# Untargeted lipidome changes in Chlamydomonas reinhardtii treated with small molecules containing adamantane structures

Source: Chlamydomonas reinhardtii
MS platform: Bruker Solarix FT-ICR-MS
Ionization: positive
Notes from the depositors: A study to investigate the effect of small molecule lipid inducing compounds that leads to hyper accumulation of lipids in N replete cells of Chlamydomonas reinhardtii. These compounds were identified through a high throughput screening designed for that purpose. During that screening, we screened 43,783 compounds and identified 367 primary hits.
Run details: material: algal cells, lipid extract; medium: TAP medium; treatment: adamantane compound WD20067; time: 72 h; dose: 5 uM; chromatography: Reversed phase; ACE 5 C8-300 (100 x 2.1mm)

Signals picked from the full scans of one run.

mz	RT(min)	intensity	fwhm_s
2423.391	21.85	1.9e6	4
1674.696	21.86	7.7e6	4
765.329	21.86	7.5e6	5
1674.806	21.86	6.0e6	4
806.538	21.86	4.7e6	15
767.499	21.86	4.7e6	10
1676.702	21.86	4.6e6	4
805.412	21.86	4.4e6	12
832.548	21.86	4.1e6	10
769.401	21.86	4.0e6	9
254.866	21.86	3.7e6	10
254.825	21.86	3.4e6	10
790.529	21.86	2.7e6	3
255.181	21.86	2.3e6	9
382.729	21.86	2.0e6	14
755.501	21.87	7.8e6	5
254.857	21.87	7.4e6	7
2257.319	21.87	7.2e6	5
191.131	21.87	7.1e6	5
477.259	21.87	5.6e6	13
755.444	21.87	5.5e6	7
1700.715	21.87	5.4e6	5
791.507	21.87	3.4e6	9
191.377	21.87	3.0e6	11
477.278	21.87	2.9e6	13
255.171	21.87	2.7e6	11
402.744	21.87	2.6e6	10
191.380	21.87	2.1e6	10
503.626	21.87	2.0e6	9
477.300	21.87	1.9e6	13
798.547	21.87	1.8e6	8
755.608	21.88	7.6e6	11
790.456	21.88	3.7e6	11
1700.459	21.88	3.6e6	11
503.767	21.88	3.3e6	11
1516.001	21.88	3.3e6	11
382.780	21.88	3.0e6	12
954.344	21.88	2.9e6	11
382.791	21.88	2.7e6	14
152.906	21.88	2.2e6	7
